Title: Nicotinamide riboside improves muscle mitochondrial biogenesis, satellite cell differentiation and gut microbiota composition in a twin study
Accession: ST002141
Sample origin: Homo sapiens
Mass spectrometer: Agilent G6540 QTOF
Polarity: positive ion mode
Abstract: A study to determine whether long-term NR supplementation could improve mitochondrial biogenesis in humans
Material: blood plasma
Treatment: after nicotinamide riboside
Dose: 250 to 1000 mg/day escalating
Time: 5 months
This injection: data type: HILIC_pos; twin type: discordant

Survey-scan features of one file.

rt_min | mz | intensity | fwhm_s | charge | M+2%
0.69 | 496.340 | 1.2e3 | 4 | - | -
0.69 | 714.545 | 5.7e2 | 5 | - | -
0.70 | 690.543 | 1.3e3 | 3 | - | -
0.70 | 692.557 | 1.2e3 | 4 | - | -
0.70 | 1499.119 | 7.4e2 | 2 | - | -
0.71 | 476.305 | 1.8e3 | 2 | - | -
0.71 | 1460.068 | 1.5e3 | 2 | - | -
0.71 | 386.327 | 1.4e3 | 3 | - | -
0.71 | 89.060 | 9.5e2 | 4 | - | -
0.72 | 1535.130 | 1.9e3 | 4 | - | -
0.72 | 382.295 | 1.8e3 | 3 | - | -
0.72 | 1482.086 | 1.8e3 | 2 | 1 | 74
0.72 | 1369.849 | 1.6e3 | 2 | - | -
0.72 | 100.076 | 1.2e3 | 4 | - | -
0.72 | 1560.143 | 1.0e3 | 3 | - | -
0.72 | 300.205 | 9.9e2 | 7 | - | -
0.72 | 133.085 | 6.8e2 | 5 | - | -
0.73 | 172.134 | 2.1e3 | 2 | - | -
0.73 | 738.545 | 1.8e3 | 2 | - | -
0.73 | 583.254 | 1.6e3 | 2 | - | -
0.73 | 300.199 | 1.5e3 | 5 | - | -
0.73 | 844.524 | 6.8e2 | 7 | - | -
0.73 | 628.497 | 4.8e2 | 3 | - | -
0.74 | 802.597 | 2.1e3 | 4 | 1 | -
0.74 | 142.159 | 2.1e3 | 2 | - | -
0.74 | 1550.119 | 1.6e3 | 3 | - | -
0.74 | 824.642 | 9.7e2 | 5 | - | -
0.74 | 710.513 | 8.1e2 | 2 | - | -
0.74 | 162.127 | 8.0e2 | 13 | - | -
0.74 | 178.159 | 6.9e2 | 6 | - | -
0.74 | 846.537 | 5.0e2 | 10 | - | -
0.74 | 242.222 | 4.7e2 | 5 | - | -
0.75 | 139.124 | 1.7e3 | 5 | - | -
0.75 | 1522.089 | 1.6e3 | 2 | 1 | -
0.75 | 316.322 | 9.5e2 | 5 | - | -
0.75 | 1501.104 | 7.7e2 | 3 | - | -
0.75 | 821.532 | 7.6e2 | 9 | - | -
0.75 | 312.157 | 5.3e2 | 7 | - | -
0.76 | 300.290 | 1.5e3 | 2 | - | -
0.76 | 738.511 | 1.4e3 | 4 | 1 | -
0.76 | 702.535 | 1.2e3 | 7 | 1 | -
0.76 | 226.182 | 9.9e2 | 6 | - | -
0.76 | 1498.096 | 8.3e2 | 6 | 1 | -
0.76 | 195.184 | 6.6e2 | 4 | - | -
0.76 | 816.617 | 6.0e2 | 2 | - | -
0.77 | 298.273 | 1.3e3 | 3 | - | -
0.77 | 824.557 | 1.1e3 | 4 | - | -
0.77 | 200.165 | 5.7e2 | 10 | - | -
0.77 | 823.543 | 5.6e2 | 8 | - | -
0.77 | 243.205 | 4.6e2 | 9 | - | -
0.78 | 192.139 | 2.1e3 | 6 | - | -
0.78 | 139.050 | 1.7e3 | 2 | - | -
0.78 | 820.525 | 1.1e3 | 10 | - | -
0.78 | 441.790 | 8.8e2 | 4 | - | -
0.78 | 836.545 | 5.6e2 | 4 | - | -
0.79 | 718.543 | 1.7e3 | 2 | - | -
0.79 | 515.413 | 1.4e3 | 12 | - | -
0.79 | 272.259 | 1.3e3 | 3 | - | -
0.79 | 532.439 | 1.2e3 | 12 | - | -
0.79 | 364.248 | 8.2e2 | 4 | - | -
0.79 | 243.136 | 6.3e2 | 4 | - | -
0.79 | 372.273 | 5.9e2 | 12 | - | -
0.79 | 154.160 | 4.6e2 | 3 | - | -
0.80 | 664.457 | 1.6e3 | 19 | 1 | -
0.80 | 396.201 | 1.2e3 | 4 | - | -
0.80 | 453.398 | 9.1e2 | 13 | - | -
0.80 | 332.262 | 8.4e2 | 3 | - | -
0.80 | 378.324 | 7.0e2 | 11 | - | -
0.80 | 538.538 | 5.9e2 | 7 | - | -
0.80 | 280.241 | 4.7e2 | 4 | - | -
0.80 | 279.159 | 4.6e2 | 4 | - | -
0.80 | 256.263 | 4.6e2 | 14 | - | -
0.80 | 210.134 | 4.4e2 | 4 | - | -
0.80 | 848.469 | 4.4e2 | 5 | - | -
0.80 | 429.343 | 4.1e2 | 2 | - | -
0.81 | 110.060 | 1.2e3 | 4 | - | -
0.81 | 425.367 | 1.2e3 | 8 | - | -
0.81 | 628.501 | 8.1e2 | 9 | - | -
0.81 | 379.174 | 7.7e2 | 2 | - | -
0.81 | 168.066 | 7.1e2 | 2 | - | -
0.81 | 213.196 | 4.9e2 | 20 | - | -
0.81 | 601.473 | 4.6e2 | 10 | - | -
0.82 | 540.447 | 1.8e3 | 92 | - | -
0.82 | 199.129 | 8.2e2 | 11 | - | -
0.82 | 127.086 | 6.6e2 | 6 | - | -
0.82 | 154.123 | 6.5e2 | 4 | - | -
0.82 | 262.253 | 6.2e2 | 16 | - | -
0.82 | 175.095 | 6.1e2 | 8 | - | -
0.82 | 137.115 | 6.1e2 | 7 | - | -
0.82 | 385.350 | 6.0e2 | 18 | - | -
0.82 | 369.349 | 4.0e2 | 6 | - | -
0.83 | 288.290 | 2.0e3 | 39 | - | -
0.83 | 86.060 | 1.8e3 | 2 | - | -
0.83 | 584.263 | 1.4e3 | 10 | - | -
0.83 | 386.292 | 1.2e3 | 5 | - | -
0.83 | 716.348 | 9.3e2 | 2 | - | -
0.83 | 701.530 | 6.8e2 | 3 | - | -
0.83 | 148.112 | 6.7e2 | 10 | - | -
0.83 | 210.159 | 6.1e2 | 19 | - | -
0.83 | 208.170 | 5.4e2 | 8 | - | -
0.83 | 366.372 | 4.8e2 | 13 | - | -
0.84 | 527.434 | 1.4e3 | 21 | - | -
0.84 | 490.353 | 1.1e3 | 3 | - | -
0.84 | 157.137 | 9.1e2 | 10 | - | -
0.84 | 365.344 | 6.9e2 | 15 | - | -
0.84 | 195.187 | 5.7e2 | 6 | - | -
0.84 | 128.071 | 5.3e2 | 9 | - | -
0.84 | 498.399 | 4.3e2 | 5 | - | -
0.84 | 125.090 | 4.1e2 | 5 | - | -
0.86 | 380.337 | 2.1e3 | 154 | - | -
0.86 | 322.285 | 7.4e2 | 11 | - | -
0.86 | 255.159 | 7.4e2 | 4 | - | -
0.86 | 142.123 | 5.4e2 | 7 | - | -
0.87 | 172.133 | 2.1e3 | 3 | - | -
0.87 | 223.118 | 2.0e3 | 2 | - | -
0.87 | 633.256 | 1.9e3 | 6 | 1 | -
0.87 | 239.149 | 1.1e3 | 26 | - | -
0.87 | 384.275 | 7.8e2 | 4 | - | -
0.87 | 333.300 | 7.3e2 | 11 | - | -
0.87 | 364.144 | 4.9e2 | 2 | - | -
0.87 | 720.344 | 4.5e2 | 4 | - | -
0.87 | 290.285 | 4.3e2 | 10 | - | -
0.88 | 138.092 | 2.0e3 | 3 | - | -
0.88 | 444.368 | 1.3e3 | 4 | - | -
0.88 | 218.077 | 6.8e2 | 13 | - | -
0.88 | 408.330 | 5.0e2 | 7 | - | -
0.88 | 462.320 | 5.0e2 | 20 | - | -
0.89 | 775.576 | 1.0e3 | 6 | - | -
0.89 | 325.200 | 8.7e2 | 7 | - | -
0.89 | 181.134 | 7.8e2 | 20 | - | -
0.89 | 299.139 | 7.5e2 | 9 | - | -
0.89 | 351.329 | 7.1e2 | 17 | - | -
0.89 | 440.382 | 6.7e2 | 9 | - | -
0.89 | 159.157 | 6.0e2 | 5 | - | -
0.89 | 196.146 | 4.6e2 | 10 | - | -
0.90 | 435.235 | 2.1e3 | 4 | 1 | -
0.90 | 442.352 | 2.1e3 | 3 | 1 | -
0.90 | 287.234 | 1.2e3 | 4 | - | -
0.90 | 168.122 | 9.1e2 | 6 | - | -
0.90 | 565.567 | 6.7e2 | 18 | - | -
0.90 | 251.153 | 5.3e2 | 4 | - | -
0.90 | 356.243 | 4.8e2 | 3 | - | -
0.90 | 266.105 | 4.7e2 | 3 | - | -
0.90 | 378.194 | 4.5e2 | 3 | - | -
0.90 | 239.081 | 4.5e2 | 4 | - | -
0.91 | 755.361 | 1.3e3 | 4 | 1 | -
0.91 | 805.623 | 1.2e3 | 4 | - | -
0.91 | 340.350 | 7.4e2 | 7 | - | -
0.91 | 835.661 | 6.8e2 | 5 | - | -
0.91 | 214.179 | 5.5e2 | 12 | - | -
0.91 | 171.150 | 4.8e2 | 6 | - | -
0.92 | 738.354 | 1.4e3 | 4 | 1 | -
0.92 | 377.326 | 1.2e3 | 45 | - | -
0.92 | 311.314 | 1.2e3 | 20 | - | -
0.92 | 827.694 | 1.1e3 | 6 | 1 | -
0.92 | 833.650 | 9.5e2 | 5 | - | -
0.92 | 301.119 | 9.2e2 | 14 | - | -
0.92 | 825.681 | 7.0e2 | 6 | - | -
0.92 | 792.591 | 6.5e2 | 8 | - | -
0.92 | 197.129 | 6.2e2 | 13 | - | -
0.92 | 456.335 | 6.1e2 | 2 | - | -
0.92 | 193.142 | 6.0e2 | 12 | - | -
0.92 | 170.129 | 4.9e2 | 5 | - | -
0.92 | 123.055 | 4.8e2 | 6 | - | -
0.92 | 851.634 | 4.6e2 | 4 | - | -
0.92 | 849.624 | 4.3e2 | 4 | - | -
0.92 | 137.071 | 3.9e2 | 12 | - | -
0.93 | 466.246 | 1.9e3 | 4 | 2 | -
0.93 | 182.081 | 1.7e3 | 4 | - | -
0.93 | 129.102 | 1.6e3 | 6 | - | -
0.93 | 358.260 | 1.2e3 | 6 | - | -
0.93 | 321.218 | 7.3e2 | 3 | - | -
0.93 | 742.570 | 6.9e2 | 6 | - | -
0.93 | 747.571 | 6.0e2 | 4 | - | -
0.93 | 358.092 | 5.7e2 | 7 | - | -
0.93 | 257.223 | 5.4e2 | 12 | - | -
0.93 | 803.602 | 4.7e2 | 5 | - | -
0.93 | 224.131 | 3.9e2 | 9 | - | -
0.94 | 177.066 | 2.1e3 | 2 | - | -
0.94 | 416.336 | 2.0e3 | 3 | 1 | -
0.94 | 244.191 | 1.8e3 | 15 | - | -
0.94 | 453.343 | 1.8e3 | 4 | - | -
0.94 | 213.123 | 1.2e3 | 5 | - | -
0.94 | 145.097 | 9.8e2 | 4 | - | -
0.94 | 796.615 | 9.0e2 | 7 | - | -
0.94 | 182.985 | 8.2e2 | 10 | - | -
0.94 | 381.341 | 8.0e2 | 21 | - | -
0.94 | 779.598 | 8.0e2 | 4 | - | -
0.94 | 174.055 | 7.3e2 | 3 | - | -
0.94 | 122.054 | 6.6e2 | 7 | - | -
0.94 | 172.957 | 6.5e2 | 9 | - | -
0.94 | 229.144 | 6.2e2 | 3 | - | -
0.94 | 541.447 | 6.0e2 | 7 | - | -
0.94 | 142.096 | 5.4e2 | 9 | - | -
0.94 | 364.142 | 5.3e2 | 8 | - | -
0.94 | 710.205 | 4.9e2 | 18 | - | -
0.94 | 90.935 | 4.8e2 | 14 | - | -
0.94 | 823.609 | 4.2e2 | 2 | - | -
0.95 | 773.650 | 2.1e3 | 6 | 1 | -
0.95 | 771.636 | 1.9e3 | 5 | 1 | -
0.95 | 781.619 | 1.3e3 | 6 | - | -
0.95 | 805.617 | 1.2e3 | 5 | - | -
0.95 | 795.613 | 9.0e2 | 7 | - | -
0.95 | 122.080 | 7.2e2 | 6 | - | -
0.95 | 334.309 | 5.2e2 | 5 | - | -
0.95 | 826.685 | 4.3e2 | 4 | - | -
0.95 | 494.809 | 4.2e2 | 6 | - | -
0.96 | 490.227 | 1.6e3 | 4 | - | -
0.96 | 336.320 | 1.3e3 | 20 | - | -
0.96 | 141.958 | 6.2e2 | 12 | - | -
0.96 | 428.385 | 5.9e2 | 10 | - | -
0.96 | 247.109 | 5.6e2 | 3 | - | -
0.96 | 429.338 | 4.7e2 | 4 | - | -
0.96 | 166.087 | 4.7e2 | 5 | - | -
0.96 | 283.176 | 4.6e2 | 12 | - | -
0.96 | 793.598 | 4.5e2 | 4 | - | -
0.97 | 412.305 | 1.9e3 | 3 | 1 | -
0.97 | 745.618 | 1.7e3 | 6 | - | -
0.97 | 451.164 | 9.4e2 | 4 | - | -
0.97 | 229.198 | 7.9e2 | 13 | - | -
0.97 | 770.596 | 5.6e2 | 5 | - | -
0.97 | 266.105 | 5.2e2 | 3 | - | -
0.97 | 178.158 | 5.1e2 | 7 | - | -
0.97 | 119.089 | 4.8e2 | 7 | - | -
0.98 | 105.954 | 1.5e3 | 18 | - | -
0.98 | 330.227 | 1.4e3 | 2 | - | -
0.98 | 282.279 | 8.8e2 | 18 | - | -
0.98 | 312.155 | 6.2e2 | 9 | - | -
0.98 | 168.123 | 6.2e2 | 4 | - | -
0.98 | 410.347 | 4.3e2 | 20 | - | -
0.98 | 167.115 | 3.8e2 | 5 | - | -
0.98 | 382.378 | 3.8e2 | 3 | - | -
0.99 | 384.347 | 2.1e3 | 12 | - | -
0.99 | 274.185 | 1.8e3 | 3 | - | -
0.99 | 337.142 | 1.3e3 | 11 | 1 | -
0.99 | 751.570 | 1.1e3 | 5 | 1 | -
0.99 | 753.588 | 9.4e2 | 6 | 1 | -
0.99 | 391.284 | 8.9e2 | 16 | - | -
0.99 | 333.299 | 6.6e2 | 12 | - | -
0.99 | 322.287 | 6.1e2 | 9 | - | -
0.99 | 302.230 | 5.9e2 | 3 | - | -
0.99 | 340.350 | 5.5e2 | 6 | - | -
0.99 | 257.224 | 5.4e2 | 7 | - | -
0.99 | 176.143 | 4.7e2 | 9 | - | -
1.00 | 308.295 | 1.9e3 | 37 | - | -
1.00 | 114.055 | 1.3e3 | 13 | - | -
1.00 | 226.179 | 1.2e3 | 13 | - | -
1.00 | 331.236 | 9.1e2 | 4 | - | -
1.00 | 240.233 | 6.4e2 | 4 | - | -
1.00 | 354.338 | 5.0e2 | 8 | - | -
1.00 | 290.286 | 4.6e2 | 4 | - | -
1.00 | 141.102 | 4.3e2 | 6 | - | -
1.00 | 364.306 | 4.2e2 | 6 | - | -
1.00 | 352.325 | 4.1e2 | 7 | - | -
1.00 | 720.594 | 3.9e2 | 3 | - | -
1.01 | 144.138 | 1.8e3 | 3 | - | -
1.01 | 245.096 | 1.6e3 | 2 | - | -
1.01 | 312.326 | 1.1e3 | 33 | - | -
1.01 | 522.379 | 8.3e2 | 3 | - | -
1.01 | 171.149 | 5.7e2 | 6 | - | -
1.01 | 337.325 | 5.3e2 | 10 | - | -
1.02 | 741.529 | 2.1e3 | 7 | 1 | 25
1.02 | 767.542 | 8.0e2 | 6 | - | -
1.02 | 173.165 | 7.6e2 | 4 | - | -
1.02 | 100.112 | 7.6e2 | 2 | - | -
1.02 | 590.450 | 6.3e2 | 6 | - | -
1.02 | 237.231 | 6.1e2 | 7 | - | -
1.02 | 740.521 | 5.2e2 | 6 | - | -
1.03 | 793.466 | 8.7e2 | 5 | 1 | 36
1.03 | 707.490 | 8.5e2 | 15 | - | -
1.03 | 1432.154 | 7.9e2 | 2 | 1 | 53
1.03 | 792.460 | 7.2e2 | 6 | - | -
1.03 | 802.489 | 6.8e2 | 5 | - | -
1.03 | 803.496 | 6.5e2 | 6 | - | -
1.03 | 830.433 | 6.3e2 | 7 | 1 | -
1.04 | 699.542 | 1.6e3 | 8 | - | -
1.04 | 384.273 | 1.3e3 | 4 | - | -
1.04 | 730.032 | 8.1e2 | 2 | - | -
1.04 | 719.601 | 7.1e2 | 6 | - | -
1.04 | 440.380 | 5.4e2 | 7 | - | -
1.04 | 1463.146 | 3.9e2 | 3 | - | -
1.05 | 723.539 | 1.1e3 | 7 | 1 | -
1.05 | 391.342 | 7.1e2 | 38 | - | -
1.05 | 513.817 | 6.9e2 | 11 | - | -
1.05 | 1392.124 | 6.4e2 | 2 | 1 | -
1.05 | 573.848 | 6.3e2 | 10 | - | -
1.05 | 115.087 | 5.3e2 | 9 | - | -
1.05 | 334.305 | 5.0e2 | 9 | - | -
1.05 | 219.990 | 4.8e2 | 4 | - | -
1.05 | 422.348 | 4.0e2 | 14 | - | -
1.06 | 274.202 | 2.0e3 | 5 | 1 | -
1.06 | 398.374 | 8.3e2 | 12 | - | -
1.06 | 363.311 | 7.6e2 | 12 | - | -
1.06 | 708.497 | 7.5e2 | 6 | - | -
1.06 | 125.000 | 7.4e2 | 7 | - | -
1.06 | 791.457 | 6.4e2 | 5 | - | -
1.06 | 180.066 | 6.2e2 | 2 | - | -
1.06 | 273.217 | 5.3e2 | 4 | - | -
1.06 | 826.426 | 4.7e2 | 4 | - | -
1.06 | 829.442 | 4.6e2 | 6 | - | -
1.06 | 1402.109 | 4.4e2 | 4 | 1 | -
1.07 | 1378.110 | 1.4e3 | 3 | 1 | 31
1.07 | 739.515 | 9.8e2 | 6 | - | -
1.07 | 243.288 | 9.6e2 | 15 | - | -
1.07 | 700.547 | 8.7e2 | 5 | - | -
1.07 | 615.486 | 7.1e2 | 30 | - | -
1.07 | 1376.098 | 6.1e2 | 3 | 1 | -
1.07 | 366.370 | 4.5e2 | 4 | - | -
1.08 | 251.103 | 1.7e3 | 2 | - | -
1.08 | 356.191 | 8.3e2 | 4 | - | -
1.08 | 248.167 | 4.3e2 | 4 | - | -
1.08 | 369.349 | 3.9e2 | 9 | - | -
1.09 | 732.549 | 7.6e2 | 8 | - | -
1.09 | 360.228 | 6.9e2 | 5 | - | -
1.09 | 185.165 | 6.1e2 | 7 | - | -
1.09 | 127.086 | 5.3e2 | 2 | - | -
1.09 | 440.385 | 4.8e2 | 11 | - | -
1.09 | 765.438 | 4.7e2 | 4 | - | -
1.09 | 181.168 | 3.9e2 | 4 | - | -
1.09 | 774.457 | 3.9e2 | 3 | - | -
1.10 | 697.526 | 1.5e3 | 5 | 1 | -
1.10 | 713.498 | 1.2e3 | 6 | - | -
1.10 | 370.250 | 1.1e3 | 3 | - | -
1.10 | 377.188 | 1.1e3 | 2 | - | -
1.10 | 628.498 | 1.0e3 | 16 | - | -
1.10 | 223.217 | 4.4e2 | 6 | - | -
1.10 | 301.116 | 4.3e2 | 7 | - | -
1.10 | 829.678 | 4.2e2 | 7 | - | -
1.11 | 488.276 | 9.2e2 | 5 | 1 | -
1.11 | 251.184 | 6.5e2 | 5 | - | -
1.11 | 695.508 | 6.1e2 | 3 | - | -
1.11 | 340.354 | 6.1e2 | 16 | - | -
1.11 | 316.324 | 5.5e2 | 6 | - | -
1.11 | 536.408 | 4.2e2 | 4 | - | -
1.12 | 172.955 | 7.1e2 | 4 | - | -
1.12 | 422.345 | 6.9e2 | 9 | - | -
1.12 | 659.511 | 6.4e2 | 12 | - | -
1.12 | 213.195 | 6.4e2 | 9 | - | -
1.12 | 256.175 | 6.3e2 | 8 | - | -
1.12 | 145.985 | 6.2e2 | 10 | - | -
1.12 | 64.015 | 5.8e2 | 5 | - | -
1.12 | 800.404 | 5.7e2 | 7 | - | -
1.12 | 199.180 | 4.4e2 | 7 | - | -
1.12 | 772.583 | 4.1e2 | 5 | - | -
1.13 | 364.341 | 1.9e3 | 18 | - | -
1.13 | 358.259 | 1.6e3 | 4 | - | -
1.13 | 472.302 | 7.8e2 | 4 | - | -
1.13 | 322.281 | 7.3e2 | 9 | - | -
1.13 | 766.576 | 4.7e2 | 15 | - | -
1.14 | 633.496 | 1.1e3 | 4 | - | -
1.14 | 164.103 | 9.8e2 | 4 | - | -
1.14 | 453.398 | 7.8e2 | 25 | - | -
1.14 | 243.208 | 5.6e2 | 7 | - | -
1.14 | 119.088 | 4.7e2 | 9 | - | -
1.14 | 262.254 | 4.7e2 | 20 | - | -
1.14 | 131.162 | 3.9e2 | 9 | - | -
1.15 | 297.251 | 8.3e2 | 7 | - | -
1.15 | 271.200 | 7.1e2 | 5 | - | -
1.15 | 541.451 | 6.2e2 | 26 | - | -
1.15 | 257.222 | 5.9e2 | 14 | - | -
1.15 | 346.129 | 5.2e2 | 7 | - | -
1.15 | 240.197 | 4.4e2 | 12 | - | -
1.15 | 669.498 | 3.9e2 | 4 | - | -
1.16 | 272.187 | 2.0e3 | 3 | - | -
1.16 | 284.185 | 1.3e3 | 5 | - | -
1.16 | 626.301 | 1.2e3 | 4 | - | -
1.16 | 312.159 | 5.4e2 | 15 | - | -
1.17 | 572.368 | 1.3e3 | 4 | 1 | -
1.17 | 174.149 | 8.4e2 | 5 | - | -
1.17 | 182.985 | 7.2e2 | 5 | - | -
1.17 | 126.110 | 4.9e2 | 8 | - | -
1.17 | 110.059 | 4.8e2 | 6 | - | -
1.18 | 550.386 | 1.5e3 | 4 | 1 | -
1.18 | 105.954 | 1.4e3 | 5 | - | -
1.18 | 346.258 | 1.2e3 | 5 | - | -
1.18 | 532.436 | 6.0e2 | 9 | - | -
1.18 | 290.284 | 5.2e2 | 7 | - | -
1.18 | 364.144 | 5.0e2 | 6 | - | -
1.18 | 484.406 | 4.4e2 | 14 | - | -
1.18 | 344.227 | 4.2e2 | 10 | - | -
1.19 | 302.197 | 1.9e3 | 2 | - | -
1.19 | 181.061 | 8.7e2 | 2 | - | -
1.19 | 195.186 | 6.3e2 | 8 | - | -
1.19 | 584.265 | 6.2e2 | 11 | - | -
1.19 | 116.107 | 6.1e2 | 3 | - | -
1.19 | 372.276 | 4.8e2 | 9 | - | -
1.19 | 178.161 | 4.2e2 | 5 | - | -
1.20 | 676.285 | 1.5e3 | 3 | - | -
1.20 | 617.465 | 9.9e2 | 5 | - | -
1.20 | 538.386 | 9.2e2 | 3 | - | -
1.20 | 171.149 | 6.9e2 | 6 | - | -
1.20 | 665.461 | 6.1e2 | 13 | - | -
1.20 | 365.342 | 5.7e2 | 9 | - | -
1.20 | 608.465 | 5.7e2 | 4 | - | -
1.20 | 157.170 | 5.2e2 | 15 | - | -
1.20 | 100.111 | 5.2e2 | 4 | - | -
1.20 | 127.087 | 4.8e2 | 5 | - | -
1.21 | 566.323 | 1.3e3 | 4 | - | -
1.21 | 606.446 | 8.5e2 | 6 | - | -
1.21 | 351.331 | 7.6e2 | 5 | - | -
